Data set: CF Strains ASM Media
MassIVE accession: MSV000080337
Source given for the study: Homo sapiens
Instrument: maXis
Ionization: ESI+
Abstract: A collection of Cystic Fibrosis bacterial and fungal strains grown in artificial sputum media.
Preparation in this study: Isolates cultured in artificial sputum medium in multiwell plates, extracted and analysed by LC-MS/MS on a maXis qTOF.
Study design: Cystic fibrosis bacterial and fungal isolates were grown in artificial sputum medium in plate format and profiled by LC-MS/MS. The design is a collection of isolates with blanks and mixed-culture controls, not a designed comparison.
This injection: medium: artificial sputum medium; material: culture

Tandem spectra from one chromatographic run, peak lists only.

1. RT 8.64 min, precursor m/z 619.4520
(87.046 196); (99.078 200); (108.090 555); (115.934 214); (117.094 465); (119.093 231); (137.106 999); (141.095 227); (157.120 251); (166.131 200); (175.139 465); (233.179 407); (233.213 214); (262.193 269); (267.270 196); (274.132 231); (290.195 210); (349.233 224); (349.270 344); (363.344 220); (389.199 196); (413.237 245); (425.310 207); (483.349 227); (495.924 203); (563.401 248); (616.261 217); (617.531 238)

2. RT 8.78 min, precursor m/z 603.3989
(99.047 129); (115.092 136); (119.093 115); (193.090 106); (203.092 126); (210.205 122); (239.090 260); (250.145 106); (252.123 118); (265.253 136); (325.212 138); (331.138 118); (333.146 113); (336.218 104); (361.213 144); (362.198 118); (389.204 131); (409.277 170); (410.287 127); (487.302 113); (491.274 425); (521.401 149); (522.414 113); (543.377 174); (544.381 339); (576.395 120); (601.431 147); (603.396 999)

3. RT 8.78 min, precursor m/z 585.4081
(104.108 187); (143.017 148); (155.014 145); (188.144 172); (189.132 169); (207.138 219); (216.140 193); (233.117 182); (234.151 506); (235.156 211); (244.134 221); (252.306 159); (254.144 172); (260.126 167); (262.147 321); (263.151 280); (264.271 365); (278.141 269); (280.157 999); (281.145 380); (298.165 376); (337.225 185); (354.227 539); (355.236 172); (397.371 463); (398.373 284); (421.252 556); (437.007 198)

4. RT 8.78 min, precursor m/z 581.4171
(155.012 252); (244.139 227); (262.146 217); (264.269 324); (280.156 999); (307.201 178); (317.183 204); (325.216 213); (335.202 236); (336.223 183); (354.228 326); (363.277 217); (367.237 224); (382.291 210); (391.258 217); (397.368 992); (398.371 384); (409.273 301); (410.279 264); (410.366 247); (421.250 407); (477.356 289); (480.386 185); (497.365 178); (521.400 442); (522.399 268); (566.534 227); (581.422 289)

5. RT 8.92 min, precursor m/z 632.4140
(181.083 49); (228.098 59); (251.090 84); (251.134 50); (252.104 58); (264.265 48); (294.794 50); (308.155 48); (334.194 52); (345.138 48); (348.140 83); (351.123 48); (387.146 84); (402.262 71); (460.267 269); (461.274 106); (464.236 65); (506.338 48); (520.289 136); (554.396 51); (572.395 140); (572.441 53); (573.397 104); (575.365 66); (576.388 105); (629.410 133); (630.413 65); (632.413 999)

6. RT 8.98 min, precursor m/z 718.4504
(95.083 33); (125.003 52); (149.135 28); (151.150 28); (153.131 32); (163.152 37); (184.076 999); (251.234 30); (265.256 34); (294.278 72); (295.120 27); (334.164 42); (335.165 55); (352.176 42); (486.283 28); (487.290 38); (546.304 93); (569.324 27); (575.504 385); (576.511 208); (577.511 104); (578.518 30); (607.334 47); (658.432 111); (659.431 30); (715.452 46); (716.444 74); (718.450 502)

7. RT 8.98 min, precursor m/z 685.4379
(86.095 47); (87.042 52); (130.105 55); (138.159 45); (147.089 56); (176.065 52); (219.101 50); (274.145 45); (276.153 45); (300.158 46); (355.225 48); (360.180 80); (426.241 55); (495.265 46); (495.331 67); (513.281 45); (516.302 46); (547.469 60); (573.406 60); (579.376 45); (607.428 185); (607.529 50); (624.461 47); (628.261 51); (628.421 56); (629.410 121); (647.302 48); (685.437 999)

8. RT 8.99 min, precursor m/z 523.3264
(95.091 141); (107.053 124); (138.096 103); (161.059 105); (165.148 105); (174.087 105); (174.129 128); (179.157 122); (190.124 260); (199.095 100); (204.103 105); (220.103 109); (222.107 102); (225.100 109); (234.112 113); (236.133 122); (237.128 149); (269.182 119); (270.177 132); (280.151 120); (298.036 128); (412.196 132); (438.126 105); (463.288 122); (482.305 102); (486.299 124); (521.302 167); (523.325 999)

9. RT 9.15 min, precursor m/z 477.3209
(81.072 182); (98.982 135); (127.006 163); (131.088 139); (133.912 142); (167.080 132); (171.083 161); (184.075 125); (185.101 274); (190.133 130); (232.106 130); (236.139 168); (243.118 128); (251.058 137); (254.075 142); (254.109 137); (291.080 288); (293.121 139); (307.103 144); (347.143 187); (349.152 151); (365.197 350); (366.199 241); (366.231 128); (395.325 125); (403.202 373); (425.199 139); (477.320 999)

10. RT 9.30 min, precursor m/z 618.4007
(81.033 321); (97.100 308); (108.098 281); (153.092 294); (193.165 326); (222.157 392); (251.139 450); (270.252 330); (294.134 392); (294.361 361); (310.300 277); (335.223 674); (336.226 366); (364.197 281); (393.319 277); (401.269 352); (421.268 629); (422.257 539); (434.973 277); (475.992 285); (477.988 361); (540.012 999); (541.038 294); (558.027 317); (558.372 330); (561.355 281); (616.577 317); (618.404 830)

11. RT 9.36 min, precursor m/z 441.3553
(88.026 82); (125.024 60); (151.155 67); (167.037 118); (172.207 67); (180.071 55); (186.052 70); (187.193 65); (199.006 77); (227.136 64); (246.867 55); (265.188 60); (269.205 89); (276.074 52); (279.088 64); (279.307 54); (296.292 73); (313.277 75); (326.307 63); (326.334 69); (328.186 55); (334.344 79); (352.357 89); (363.815 55); (393.336 74); (420.813 78); (438.376 68); (441.355 999)

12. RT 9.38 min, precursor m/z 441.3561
(105.071 96); (123.122 77); (125.023 153); (128.081 121); (133.110 77); (134.108 126); (135.092 77); (149.066 136); (151.153 86); (167.034 124); (171.084 109); (178.094 145); (184.094 96); (212.244 109); (233.037 109); (237.182 71); (248.040 82); (277.228 80); (310.318 128); (317.000 121); (334.703 126); (338.270 113); (341.226 94); (348.239 94); (353.360 82); (381.201 88); (439.332 138); (441.359 999)

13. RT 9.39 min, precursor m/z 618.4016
(81.072 380); (87.050 446); (116.103 338); (191.080 417); (207.109 431); (222.104 295); (231.126 319); (242.289 310); (251.139 295); (266.170 352); (272.935 281); (291.965 281); (294.135 657); (295.139 324); (311.314 295); (353.231 389); (357.116 295); (373.309 286); (445.268 281); (477.313 342); (477.996 286); (506.286 366); (540.007 999); (540.080 286); (545.866 366); (558.020 347); (558.421 314); (618.407 933)

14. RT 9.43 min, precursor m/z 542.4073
(85.071 159); (86.101 149); (110.060 227); (139.076 660); (156.066 324); (167.072 382); (174.073 231); (183.068 749); (185.082 999); (192.142 161); (209.087 149); (212.129 376); (220.100 151); (225.075 215); (240.090 151); (240.123 392); (258.136 906); (259.143 169); (264.125 324); (284.296 159); (324.263 184); (370.262 473); (432.235 303); (434.256 378); (441.753 167); (482.382 229); (482.425 149); (522.513 165)

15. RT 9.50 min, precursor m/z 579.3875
(48.982 136); (113.903 105); (135.115 119); (169.085 91); (175.143 136); (180.078 96); (221.086 103); (244.138 98); (252.265 124); (264.273 159); (272.216 108); (279.114 108); (296.158 122); (296.300 94); (308.332 115); (356.139 98); (406.252 94); (447.222 126); (447.260 128); (449.247 150); (465.249 201); (467.267 119); (468.263 96); (468.341 96); (515.471 100); (576.386 136); (577.372 588); (579.385 999)

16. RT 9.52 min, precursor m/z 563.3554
(123.122 123); (169.089 363); (169.113 132); (177.088 238); (179.075 307); (197.080 223); (197.158 119); (215.098 218); (216.098 121); (222.261 151); (237.079 167); (251.195 123); (258.136 126); (282.282 370); (310.310 294); (311.321 125); (327.339 368); (391.204 182); (409.223 141); (451.231 287); (455.257 138); (483.390 147); (503.338 437); (504.339 126); (505.362 119); (515.320 128); (561.320 121); (563.357 999)

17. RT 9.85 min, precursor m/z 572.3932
(115.073 94); (121.071 90); (147.116 91); (150.064 155); (184.110 99); (202.123 175); (203.118 166); (206.129 111); (207.095 133); (220.141 204); (221.131 121); (223.091 120); (248.130 327); (266.140 490); (267.145 180); (288.119 179); (317.175 120); (400.252 422); (400.304 90); (413.271 116); (457.308 101); (460.262 414); (461.272 116); (512.372 184); (513.373 170); (569.422 235); (570.436 144); (572.393 999)

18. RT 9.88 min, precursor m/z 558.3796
(65.936 279); (149.102 549); (162.127 310); (163.111 518); (165.087 540); (169.089 288); (177.060 319); (191.105 378); (203.137 302); (205.173 765); (213.105 283); (221.045 319); (223.131 315); (230.117 302); (234.115 504); (236.130 292); (239.055 445); (274.108 365); (283.281 288); (303.156 369); (304.161 288); (386.228 999); (413.271 382); (498.357 837); (499.356 288); (500.365 306); (515.331 378); (558.377 927)

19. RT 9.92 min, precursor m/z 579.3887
(118.086 45); (123.080 44); (149.061 41); (164.037 36); (173.045 36); (197.084 38); (213.149 36); (215.136 40); (219.099 41); (220.139 39); (231.135 41); (242.287 39); (246.156 49); (264.268 49); (298.297 37); (301.229 38); (306.152 41); (354.189 45); (409.177 39); (465.248 127); (466.253 44); (467.262 83); (504.519 36); (523.333 45); (535.388 40); (577.375 156); (577.525 37); (579.388 999)

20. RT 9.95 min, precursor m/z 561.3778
(121.067 100); (152.080 100); (164.067 119); (187.111 109); (205.169 114); (210.118 109); (223.059 180); (225.154 102); (237.115 365); (250.110 102); (281.067 104); (282.283 261); (298.956 114); (299.310 121); (304.117 105); (310.307 296); (319.117 128); (391.293 130); (427.301 124); (449.256 199); (451.268 126); (452.275 159); (475.367 104); (501.055 105); (558.442 119); (559.388 292); (559.438 327); (561.377 999)

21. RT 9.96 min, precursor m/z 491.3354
(111.120 120); (133.976 102); (151.153 120); (158.153 120); (169.083 139); (176.115 97); (178.123 106); (216.932 144); (220.136 158); (255.210 118); (265.143 168); (267.095 120); (321.208 113); (324.247 137); (359.061 123); (378.373 102); (379.208 480); (379.801 104); (380.218 130); (383.168 116); (429.279 116); (458.334 142); (472.364 187); (487.356 123); (488.564 109); (489.363 99); (489.419 130); (491.334 999)

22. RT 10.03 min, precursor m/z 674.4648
(109.103 114); (114.094 73); (149.135 79); (156.138 97); (191.075 84); (195.103 130); (200.168 157); (237.073 262); (237.128 76); (239.092 285); (255.090 105); (257.110 113); (279.127 77); (291.181 89); (293.133 72); (309.102 120); (313.165 195); (321.312 132); (337.160 72); (338.342 394); (339.341 87); (505.279 75); (561.411 71); (562.342 100); (617.402 75); (617.495 74); (672.447 167); (674.461 999)

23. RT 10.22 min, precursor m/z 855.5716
(115.085 156); (227.139 137); (234.115 121); (332.188 169); (360.182 229); (378.196 162); (379.170 123); (415.225 445); (416.231 245); (417.228 160); (420.198 123); (421.201 123); (421.251 308); (423.246 135); (435.245 142); (471.284 231); (494.278 283); (572.408 148); (674.611 167); (676.657 123); (687.127 125); (692.431 148); (795.511 123); (797.469 129); (797.626 135); (852.543 123); (853.565 156); (855.570 999)

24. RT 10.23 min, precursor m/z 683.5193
(157.122 51); (188.145 59); (216.136 64); (218.155 54); (233.118 62); (234.151 72); (241.070 51); (244.135 76); (246.148 57); (251.091 172); (262.147 171); (263.147 88); (279.141 67); (280.155 172); (281.155 54); (288.126 121); (290.142 195); (294.136 53); (306.136 107); (308.152 999); (309.156 149); (325.172 62); (364.214 60); (365.219 51); (382.222 54); (574.337 133); (626.439 83); (628.458 95)

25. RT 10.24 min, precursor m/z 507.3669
(107.090 114); (123.085 92); (151.038 101); (151.148 90); (174.145 99); (177.116 112); (193.048 92); (205.166 88); (237.151 112); (256.269 90); (260.817 114); (261.160 97); (262.254 97); (265.114 93); (271.286 103); (282.278 112); (288.197 90); (317.120 99); (323.131 144); (340.188 88); (381.189 140); (381.337 121); (384.281 103); (393.229 314); (395.239 411); (441.294 90); (505.353 151); (507.366 999)

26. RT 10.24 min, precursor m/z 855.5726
(160.109 116); (166.095 158); (184.077 210); (224.090 106); (237.109 120); (286.183 125); (288.200 115); (314.212 109); (360.179 167); (371.242 118); (378.196 228); (388.236 109); (415.224 280); (416.225 238); (417.231 158); (421.253 217); (432.244 116); (433.230 217); (434.256 195); (437.369 111); (438.267 113); (459.253 156); (477.312 177); (572.395 165); (597.526 116); (798.504 160); (852.534 160); (855.573 999)

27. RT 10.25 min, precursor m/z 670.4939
(193.052 179); (203.129 174); (208.141 229); (210.076 175); (216.141 177); (250.146 999); (251.091 739); (264.268 313); (265.281 210); (269.104 199); (281.153 166); (284.152 220); (286.181 451); (287.181 166); (294.135 457); (306.203 240); (308.150 263); (309.155 466); (327.169 174); (350.196 179); (382.220 252); (383.237 200); (480.339 193); (498.341 431); (610.473 410); (611.461 313); (668.499 752); (670.494 170)

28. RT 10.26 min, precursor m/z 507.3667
(101.069 106); (133.035 116); (133.090 126); (169.196 126); (171.055 135); (172.139 114); (211.067 132); (228.053 108); (249.140 99); (264.127 103); (269.269 99); (277.234 110); (282.278 99); (283.261 97); (337.159 108); (393.245 116); (394.226 118); (395.242 203); (396.240 230); (419.366 110); (424.793 112); (447.310 155); (462.518 99); (490.934 124); (500.463 108); (504.288 118); (505.348 250); (507.365 999)

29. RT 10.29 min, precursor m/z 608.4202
(179.069 128); (180.044 94); (181.086 164); (207.065 185); (209.086 161); (225.077 559); (227.092 247); (228.093 106); (244.141 108); (276.160 131); (279.201 132); (350.194 195); (433.257 129); (434.260 157); (489.327 164); (493.278 413); (494.286 206); (495.288 479); (496.301 115); (545.384 529); (547.399 218); (548.399 299); (549.330 108); (604.456 125); (605.247 103); (605.404 999); (606.410 638); (608.422 498)

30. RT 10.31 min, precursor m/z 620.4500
(120.003 247); (168.003 401); (179.151 233); (218.123 222); (233.179 258); (245.187 226); (262.083 272); (293.101 269); (331.958 430); (336.185 258); (352.298 269); (353.353 344); (354.355 258); (392.870 244); (393.968 279); (414.957 247); (420.311 233); (475.993 322); (477.988 856); (495.009 233); (537.722 272); (540.009 713); (573.349 240); (603.015 222); (618.412 634); (618.603 476); (618.712 222); (620.450 999)
